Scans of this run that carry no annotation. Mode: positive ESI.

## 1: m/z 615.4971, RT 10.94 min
(615.496, 100), (361.234, 11), (613.487, 10), (362.243, 4), (612.515, 2), (363.246, 2), (581.443, 2)

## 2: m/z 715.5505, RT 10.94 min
(713.446, 100), (715.547, 97), (460.285, 5), (713.365, 5), (588.535, 5), (589.534, 4), (589.479, 4), (413.193, 3), (590.486, 3), (713.574, 3), (712.570, 2), (461.282, 2)

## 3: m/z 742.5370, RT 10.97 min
(742.537, 100), (460.282, 20), (461.288, 5), (615.499, 2), (701.511, 1), (739.580, 1), (616.499, 1), (327.212, 1), (740.516, 1), (419.249, 1), (681.542, 1), (446.783, 1), (703.519, 1)

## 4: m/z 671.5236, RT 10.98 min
(671.523, 100), (669.419, 41), (416.316, 12), (341.285, 6), (323.273, 5), (669.563, 3), (417.318, 3), (342.289, 2), (135.117, 2), (158.082, 1), (177.125, 1), (187.147, 1), (324.278, 1), (227.177, 1), (177.163, 1)

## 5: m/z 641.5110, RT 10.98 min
(641.512, 100), (639.498, 23), (361.235, 9), (576.531, 3), (607.468, 2), (362.246, 2), (638.536, 2), (327.225, 2), (363.239, 2), (357.285, 2)

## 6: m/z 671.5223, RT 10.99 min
(671.522, 100), (669.418, 56), (416.317, 16), (341.282, 7), (323.274, 7), (669.561, 3), (158.082, 3), (417.319, 3), (669.348, 3), (342.287, 2), (615.500, 2), (324.278, 1), (217.195, 1), (203.181, 1)

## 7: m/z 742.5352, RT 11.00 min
(742.534, 100), (460.280, 20), (701.512, 17), (615.497, 12), (461.284, 5), (702.515, 4), (616.500, 4), (703.528, 3), (462.282, 3), (740.496, 2), (704.522, 2), (740.841, 2), (617.509, 2), (740.167, 1), (740.592, 1), (739.486, 1), (136.918, 1)

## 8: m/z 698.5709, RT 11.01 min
(416.316, 100), (341.284, 69), (323.276, 60), (417.320, 28), (342.288, 17), (324.276, 12), (191.144, 10), (135.116, 10), (189.166, 9), (240.161, 8), (696.586, 7), (615.497, 7), (158.083, 7), (205.160, 7), (280.195, 6), (320.223, 6), (163.149, 6), (121.102, 6)

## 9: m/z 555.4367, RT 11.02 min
(287.195, 100), (555.436, 31), (288.201, 29), (313.212, 12), (536.550, 10), (280.300, 9), (284.293, 6), (301.210, 6), (553.318, 5), (537.540, 5), (298.310, 5), (553.391, 4), (256.265, 4), (296.291, 3), (314.221, 3)

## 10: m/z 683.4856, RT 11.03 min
(615.495, 100), (616.499, 35), (680.536, 15), (680.606, 8), (617.503, 7), (90.975, 6), (681.492, 5)

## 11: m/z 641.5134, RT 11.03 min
(641.511, 100), (639.496, 22), (361.236, 14), (528.474, 5), (639.414, 5)

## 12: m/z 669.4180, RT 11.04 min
(669.419, 100), (341.285, 5), (416.318, 4), (667.526, 3), (667.406, 2), (323.268, 2), (667.644, 2), (602.551, 2), (417.319, 1), (667.369, 1), (163.149, 1)

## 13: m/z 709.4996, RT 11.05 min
(641.512, 100), (642.516, 52), (643.518, 11), (706.475, 6), (707.571, 5), (706.991, 4), (707.178, 3), (707.498, 2), (151.081, 2), (325.214, 2)

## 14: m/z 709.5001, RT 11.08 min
(641.517, 100), (707.558, 36), (642.513, 35), (479.351, 21), (707.174, 20), (707.482, 19), (706.468, 17), (165.091, 13), (480.361, 10), (166.085, 10)

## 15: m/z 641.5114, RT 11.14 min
(641.512, 100), (337.276, 7), (357.275, 7), (639.507, 5), (361.282, 5), (638.589, 4), (358.282, 4)

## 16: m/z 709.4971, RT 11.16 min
(641.513, 100), (642.516, 47), (643.520, 7), (707.176, 6), (707.558, 3), (642.453, 2), (359.258, 2), (644.538, 2)

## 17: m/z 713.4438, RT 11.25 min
(713.444, 100), (642.512, 3), (577.485, 3), (711.545, 3), (226.953, 2)

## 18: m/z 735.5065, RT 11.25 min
(735.502, 100), (733.582, 10), (669.422, 6), (602.552, 6)

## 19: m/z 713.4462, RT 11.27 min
(713.446, 100), (642.513, 3), (165.092, 3)

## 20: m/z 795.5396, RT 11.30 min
(795.541, 100), (683.502, 7), (658.487, 6), (657.481, 5), (792.536, 4), (793.519, 4)

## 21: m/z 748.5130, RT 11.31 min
(745.178, 100), (748.514, 89), (683.501, 85), (745.511, 60), (745.846, 46), (684.508, 26), (744.840, 26), (746.183, 22), (609.482, 17), (703.525, 11), (327.228, 10), (745.627, 9), (685.505, 9), (746.842, 8), (403.259, 8), (746.534, 8)

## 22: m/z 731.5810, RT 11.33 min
(731.579, 100), (730.002, 40), (729.503, 30), (728.514, 4), (728.009, 4), (729.426, 3), (666.549, 3), (665.547, 3), (561.500, 3)

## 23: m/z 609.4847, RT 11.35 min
(327.228, 100), (609.482, 45), (328.231, 23), (329.231, 3)

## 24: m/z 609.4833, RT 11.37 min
(327.228, 100), (609.485, 34), (328.232, 21)

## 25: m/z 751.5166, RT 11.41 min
(703.526, 100), (704.529, 54), (751.514, 41), (419.254, 11), (705.530, 11), (420.257, 4), (706.527, 3)

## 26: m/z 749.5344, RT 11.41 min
(703.525, 100), (704.528, 53), (419.253, 13), (705.534, 11), (420.266, 3), (745.845, 2)

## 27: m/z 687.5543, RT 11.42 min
(687.554, 100), (685.438, 9), (405.265, 8), (685.967, 3), (625.396, 2), (685.629, 2)

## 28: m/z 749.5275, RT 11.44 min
(703.524, 100), (704.528, 50), (419.253, 14), (705.532, 11), (420.263, 5), (747.507, 2)

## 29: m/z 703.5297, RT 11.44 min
(703.526, 100), (419.253, 43), (420.259, 9), (421.314, 6), (421.277, 4), (329.237, 3)

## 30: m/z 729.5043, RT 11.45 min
(729.503, 100), (685.446, 4), (687.451, 3), (165.093, 2), (726.567, 2), (727.486, 2), (591.492, 2), (669.424, 2), (727.575, 2), (673.450, 2)

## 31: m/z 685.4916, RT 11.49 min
(617.512, 100), (618.512, 40), (682.474, 16), (683.481, 11), (682.977, 10), (682.540, 6), (619.521, 6), (682.616, 5), (683.625, 5)

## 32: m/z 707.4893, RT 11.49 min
(707.490, 100), (643.529, 17), (704.551, 11), (705.539, 7), (581.371, 6), (420.260, 5), (422.314, 3), (421.307, 3)

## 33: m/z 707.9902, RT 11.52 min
(707.991, 100), (643.528, 95), (644.528, 32), (165.093, 5), (704.989, 4), (90.977, 4), (645.527, 4), (643.414, 4)

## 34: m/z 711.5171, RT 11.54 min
(643.528, 100), (644.532, 44), (707.995, 14), (708.490, 13), (645.531, 9), (708.985, 5), (709.485, 4), (643.429, 2)

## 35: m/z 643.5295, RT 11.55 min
(643.529, 100), (641.370, 7), (361.233, 7), (327.224, 5)

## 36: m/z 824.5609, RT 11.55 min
(824.563, 100), (822.648, 4), (823.055, 4)

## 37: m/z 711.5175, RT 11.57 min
(643.527, 100), (644.531, 39), (645.527, 10), (708.001, 8), (709.172, 6), (708.494, 5), (90.977, 4)

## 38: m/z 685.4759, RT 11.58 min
(685.474, 100), (617.512, 28), (618.514, 9), (683.498, 6), (616.574, 6), (683.569, 6), (109.103, 5)

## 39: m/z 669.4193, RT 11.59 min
(669.418, 100), (327.225, 3), (667.550, 2), (666.540, 2)

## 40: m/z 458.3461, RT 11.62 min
(458.346, 100), (456.447, 2)

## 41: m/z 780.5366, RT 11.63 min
(780.536, 100), (643.523, 4), (625.391, 2), (713.440, 2), (644.531, 1), (778.889, 1), (669.428, 1), (581.366, 1), (233.192, 1), (419.256, 1), (626.390, 1)

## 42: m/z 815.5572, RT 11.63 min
(815.557, 100), (780.531, 3), (713.437, 2), (813.558, 1)

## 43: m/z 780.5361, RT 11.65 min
(780.536, 100), (643.527, 3), (669.414, 1), (757.450, 1), (713.446, 1)

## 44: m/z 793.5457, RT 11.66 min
(793.544, 100), (277.217, 2), (713.446, 1), (669.429, 1), (177.115, 1), (758.515, 1), (233.188, 1), (625.398, 1), (757.471, 1)

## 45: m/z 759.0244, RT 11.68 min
(759.025, 100), (757.472, 29), (277.219, 3), (669.419, 2), (625.389, 2), (756.556, 2), (757.372, 1), (495.262, 1), (713.452, 1), (756.053, 1), (757.038, 1), (233.189, 1), (626.389, 1), (581.372, 1), (755.902, 1), (757.266, 1), (389.257, 1)

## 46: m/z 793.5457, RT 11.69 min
(793.546, 100), (759.026, 2), (451.232, 1), (758.530, 1), (363.167, 1), (669.430, 1), (643.523, 1), (121.065, 1), (121.103, 1), (713.441, 1), (791.058, 1), (304.194, 1), (165.087, 1)

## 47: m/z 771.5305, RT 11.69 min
(771.531, 100), (643.530, 4), (713.465, 2), (669.417, 2), (644.530, 1), (670.423, 1), (757.473, 1), (625.391, 1), (768.018, 1)

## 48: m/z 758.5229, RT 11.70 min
(758.523, 100), (713.441, 1), (451.234, 1), (756.512, 1), (537.339, 1), (626.401, 1), (756.112, 1), (669.410, 1), (233.193, 1), (582.368, 1), (525.358, 1), (625.392, 1), (277.220, 1), (506.330, 1)

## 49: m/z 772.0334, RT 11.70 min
(772.032, 100), (643.524, 4), (713.444, 2), (669.423, 2), (644.537, 2), (495.253, 1), (625.393, 1), (233.190, 1), (705.575, 1), (770.051, 1), (670.420, 1), (177.110, 1), (736.512, 1), (537.347, 1), (770.329, 1), (581.383, 1), (769.039, 1), (714.444, 1)

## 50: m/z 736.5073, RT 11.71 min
(736.510, 100), (669.430, 5), (669.536, 3), (670.427, 2), (625.385, 2), (734.540, 2), (277.213, 2)

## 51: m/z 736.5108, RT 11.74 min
(736.510, 100), (669.543, 2), (669.409, 2), (537.338, 2), (581.366, 1), (233.192, 1), (451.228, 1), (670.418, 1), (734.562, 1), (625.387, 1)

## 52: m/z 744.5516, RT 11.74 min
(744.551, 100), (460.281, 18), (461.283, 7), (617.525, 2)

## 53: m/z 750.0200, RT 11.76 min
(750.021, 100), (746.556, 5), (461.286, 2), (233.188, 2), (747.567, 2), (669.407, 2), (714.488, 2), (407.207, 1), (581.365, 1), (747.510, 1), (625.393, 1), (670.421, 1), (713.432, 1), (537.331, 1), (617.502, 1)

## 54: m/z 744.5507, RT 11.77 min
(744.552, 100), (460.281, 13), (461.284, 7), (625.391, 3), (669.414, 3), (462.291, 2), (713.454, 2), (618.525, 2)

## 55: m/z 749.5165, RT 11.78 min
(749.518, 100), (746.561, 7), (713.443, 2), (714.994, 2), (461.278, 1), (625.390, 1), (746.506, 1), (537.343, 1), (669.425, 1), (709.378, 1), (747.515, 1), (747.616, 1), (407.203, 1), (493.310, 1), (745.554, 1), (158.964, 1), (233.193, 1), (714.388, 1)

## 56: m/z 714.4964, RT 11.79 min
(714.495, 100), (643.531, 6), (644.528, 4), (537.331, 2), (626.396, 2), (582.372, 2), (277.213, 1), (625.397, 1)

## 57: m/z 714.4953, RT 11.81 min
(714.497, 100), (643.525, 6), (644.527, 4), (625.401, 2), (233.194, 2), (669.416, 2), (537.340, 2), (645.518, 1), (547.500, 1)

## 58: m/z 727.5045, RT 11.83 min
(727.503, 100), (685.437, 6), (686.436, 2), (581.370, 2), (625.395, 1), (669.390, 1), (407.207, 1), (287.143, 1), (713.448, 1), (537.342, 1), (626.389, 1)

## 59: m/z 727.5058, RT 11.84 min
(727.505, 100), (685.448, 3), (581.366, 2), (625.400, 2), (537.338, 2), (686.445, 2), (669.421, 1), (671.436, 1)

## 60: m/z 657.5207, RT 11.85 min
(657.520, 100), (403.299, 35), (404.295, 9)

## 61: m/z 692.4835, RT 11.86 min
(692.483, 100), (625.395, 4), (538.349, 3), (690.604, 2), (689.543, 2)

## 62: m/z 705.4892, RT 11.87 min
(705.490, 100), (634.508, 5), (703.592, 5), (581.364, 4), (300.068, 4)

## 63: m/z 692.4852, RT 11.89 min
(692.484, 100), (633.506, 3), (625.392, 2), (690.614, 2), (626.405, 2), (165.092, 2)

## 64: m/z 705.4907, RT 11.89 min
(705.491, 100), (634.507, 3), (403.262, 2), (659.471, 2), (223.068, 2), (537.345, 2)

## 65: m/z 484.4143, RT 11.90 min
(484.416, 100), (218.117, 12), (219.124, 4)

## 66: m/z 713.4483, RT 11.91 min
(713.447, 100), (633.504, 3)

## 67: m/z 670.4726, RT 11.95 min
(670.469, 100), (604.570, 3)

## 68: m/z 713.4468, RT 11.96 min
(713.447, 100), (710.474, 3)

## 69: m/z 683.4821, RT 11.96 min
(683.481, 100), (327.226, 18), (403.258, 15), (328.232, 7), (581.354, 4), (537.343, 3)

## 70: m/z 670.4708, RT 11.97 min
(670.466, 100), (605.565, 7), (667.397, 5), (581.363, 4)

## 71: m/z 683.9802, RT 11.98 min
(683.981, 100), (327.227, 18), (403.261, 15), (681.429, 4), (581.359, 3)

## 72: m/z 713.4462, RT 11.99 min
(713.444, 100), (712.484, 4), (712.162, 3)

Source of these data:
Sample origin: Homo sapiens
Mass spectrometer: maXis
Preparation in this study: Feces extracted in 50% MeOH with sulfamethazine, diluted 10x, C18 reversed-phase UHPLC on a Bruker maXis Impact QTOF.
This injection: material: feces; clinical group: HIV infection with opioid and methamphetamine addiction; treatment: no buffer; method: C18 RP-UHPLC, Bruker maXis Impact; extract: 50% methanol
Title: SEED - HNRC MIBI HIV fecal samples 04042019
